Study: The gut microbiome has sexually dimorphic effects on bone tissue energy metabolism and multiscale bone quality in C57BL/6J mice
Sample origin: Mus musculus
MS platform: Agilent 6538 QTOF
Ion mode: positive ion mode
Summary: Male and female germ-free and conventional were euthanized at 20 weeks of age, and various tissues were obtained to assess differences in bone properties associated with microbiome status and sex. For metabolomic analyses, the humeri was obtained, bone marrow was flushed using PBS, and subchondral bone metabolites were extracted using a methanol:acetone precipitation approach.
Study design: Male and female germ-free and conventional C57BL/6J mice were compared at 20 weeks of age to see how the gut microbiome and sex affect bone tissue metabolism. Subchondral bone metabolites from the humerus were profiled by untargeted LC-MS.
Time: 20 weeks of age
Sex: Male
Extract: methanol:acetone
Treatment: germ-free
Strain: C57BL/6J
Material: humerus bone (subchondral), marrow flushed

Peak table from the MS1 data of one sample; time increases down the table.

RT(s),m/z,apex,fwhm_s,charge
278,690.376,6.7e3,7,-
280,392.688,7.1e3,7,-
281,682.394,6.0e3,5,-
281,116.106,5.3e3,18,-
284,754.437,7.9e3,7,-
284,134.016,6.3e3,15,-
284,267.107,6.1e3,5,-
285,770.503,8.4e3,5,-
285,746.957,6.0e3,7,-
285,114.088,5.9e3,10,-
287,778.565,7.1e3,8,-
288,118.063,7.4e3,15,-
289,806.497,6.8e3,8,-
289,780.575,5.3e3,12,-
291,762.492,8.0e3,10,-
291,774.524,8.0e3,8,-
291,772.512,7.8e3,16,-
291,812.513,7.6e3,8,-
291,121.063,7.4e3,8,-
292,133.028,8.4e3,8,-
293,774.495,7.3e3,8,-
293,148.055,6.4e3,14,-
293,261.128,6.3e3,42,-
295,214.222,5.6e3,5,-
296,704.547,7.6e3,7,-
296,212.140,5.6e3,69,-
296,768.467,5.6e3,8,-
296,145.166,5.1e3,5,-
296,114.088,4.3e3,20,-
296,147.087,4.3e3,35,-
297,130.048,7.6e3,11,-
297,760.477,6.3e3,8,-
299,229.976,7.9e3,12,-
299,118.120,6.2e3,26,-
299,120.063,5.7e3,7,-
302,226.152,4.5e3,34,-
303,804.493,6.6e3,10,2
303,124.369,3.7e3,8,-
304,160.127,5.7e3,7,-
304,124.260,5.0e3,14,-
304,171.182,3.2e3,7,-
307,165.985,7.6e3,12,-
307,114.891,6.6e3,26,-
307,856.533,4.6e3,11,-
307,742.430,3.9e3,7,-
308,782.491,6.2e3,10,1
308,790.478,4.1e3,7,-
310,124.489,2.1e3,12,-
311,332.034,5.6e3,27,-
311,371.320,3.8e3,5,-
311,409.276,3.3e3,7,-
312,194.112,7.2e3,15,-
312,100.074,3.0e3,11,-
312,880.497,2.3e3,12,-
314,343.287,6.5e3,11,-
314,858.515,5.6e3,16,1
314,381.243,5.5e3,11,-
314,365.273,5.3e3,8,-
314,566.218,4.5e3,11,-
314,397.250,4.4e3,8,-
314,288.068,3.8e3,18,-
314,176.035,2.3e3,8,-
315,818.522,7.1e3,5,2
315,826.501,4.6e3,7,-
315,808.503,3.5e3,18,-
315,835.515,2.8e3,25,-
315,124.446,2.7e3,18,-
315,141.134,2.6e3,18,-
315,217.103,2.5e3,10,-
317,240.235,3.8e3,16,-
317,287.902,3.3e3,7,-
317,816.543,3.1e3,5,-
318,838.542,7.6e3,23,1
318,120.097,5.8e3,30,-
318,124.272,4.3e3,10,-
318,740.441,3.9e3,7,-
318,180.095,2.8e3,14,-
318,289.900,2.7e3,7,-
319,196.070,3.8e3,11,-
319,146.115,3.7e3,14,-
319,804.503,3.7e3,8,2
321,458.228,8.1e3,8,2
321,810.512,3.4e3,19,-
321,182.052,3.2e3,8,-
322,893.463,5.5e3,8,-
322,447.761,3.6e3,7,-
325,207.010,8.3e3,19,-
326,122.903,6.4e3,41,-
326,111.943,5.5e3,22,-
326,840.560,5.1e3,25,1
327,260.948,3.5e3,11,-
329,166.079,5.2e3,16,-
329,192.039,2.5e3,11,-
331,137.922,3.6e3,18,-
331,118.188,2.6e3,10,-
333,475.321,5.2e3,8,-
333,112.050,3.1e3,22,-
334,460.270,5.4e3,10,-
334,177.019,4.9e3,30,-
336,137.917,4.2e3,40,-
337,480.239,8.2e3,8,-
337,530.319,6.0e3,12,-
337,469.772,4.9e3,8,-
337,483.790,3.9e3,5,-
337,385.267,3.7e3,7,-
337,361.269,3.4e3,10,-
337,570.247,3.4e3,10,-
337,937.487,3.2e3,5,-
337,124.901,2.4e3,22,-
338,524.265,7.3e3,11,1
338,461.263,3.1e3,11,-
340,341.299,2.4e3,7,-
342,197.979,3.9e3,14,-
342,500.267,3.4e3,10,-
345,476.269,4.8e3,10,-
346,256.818,3.0e3,14,-
346,651.526,2.8e3,7,-
348,931.514,5.0e3,14,1
348,141.933,2.8e3,8,-
349,933.532,3.8e3,11,-
349,114.088,3.1e3,35,-
351,887.555,7.7e3,14,1
351,206.020,6.7e3,19,-
351,288.032,6.2e3,30,-
351,491.786,6.1e3,7,-
351,266.051,4.5e3,27,-
351,505.797,4.4e3,7,-
351,965.539,3.8e3,7,-
352,502.253,7.3e3,8,2
352,137.962,6.7e3,19,-
352,107.965,4.2e3,12,-
352,468.341,3.4e3,7,-
352,211.993,3.0e3,8,-
353,449.146,7.4e3,16,-
353,489.113,5.0e3,14,-
355,471.122,4.2e3,12,-
355,440.308,3.7e3,7,-
355,325.990,2.8e3,12,-
356,395.097,5.6e3,11,-
356,101.962,4.0e3,41,-
356,124.268,3.9e3,16,-
357,124.183,6.3e3,8,-
357,553.079,4.3e3,14,-
359,220.064,4.5e3,18,-
360,844.515,6.9e3,5,-
361,888.503,5.9e3,7,-
361,124.260,4.5e3,7,-
363,778.526,7.2e3,7,-
363,124.222,4.3e3,22,-
366,124.210,4.5e3,59,-
367,339.176,6.2e3,5,-
368,124.237,4.7e3,12,-
370,124.202,5.2e3,31,-
376,310.016,4.0e3,15,-
376,570.272,2.9e3,14,-
378,535.811,7.6e3,7,-
378,546.279,5.3e3,8,-
378,790.547,3.8e3,16,-
379,875.557,3.6e3,5,-
379,548.288,2.4e3,15,-
381,526.306,7.5e3,20,1
381,122.903,5.3e3,41,-
381,113.068,4.8e3,26,-
381,305.154,2.6e3,12,-
381,114.088,2.4e3,11,-
382,159.073,5.4e3,27,-
383,134.093,5.0e3,72,-
383,162.123,4.0e3,23,-
385,102.951,8.2e3,161,-
385,131.959,2.4e3,14,-
386,113.935,5.4e3,68,-
386,212.140,4.2e3,63,-
386,116.102,2.4e3,15,-
387,217.103,4.0e3,16,-
389,120.078,4.6e3,16,-
390,568.289,5.3e3,5,-
390,121.086,2.7e3,14,-
390,101.114,2.2e3,10,-
391,557.825,7.3e3,8,-
391,149.021,3.8e3,31,-
391,130.048,2.6e3,8,-
394,425.296,4.7e3,5,-
394,905.573,4.0e3,5,-
394,903.566,4.0e3,7,-
394,141.933,3.5e3,22,-
394,110.067,2.4e3,15,-
396,418.324,4.8e3,7,-
396,102.053,4.1e3,22,-
397,217.097,4.1e3,42,-
398,139.121,5.0e3,87,-
398,102.088,3.5e3,23,-
398,166.047,2.6e3,12,-
400,393.261,5.2e3,5,-
400,729.579,4.4e3,7,-
400,384.257,3.6e3,7,-
401,139.117,4.8e3,11,-
402,399.756,7.7e3,7,-
402,701.551,7.6e3,7,-
402,793.464,6.3e3,5,-
402,783.503,4.8e3,5,-
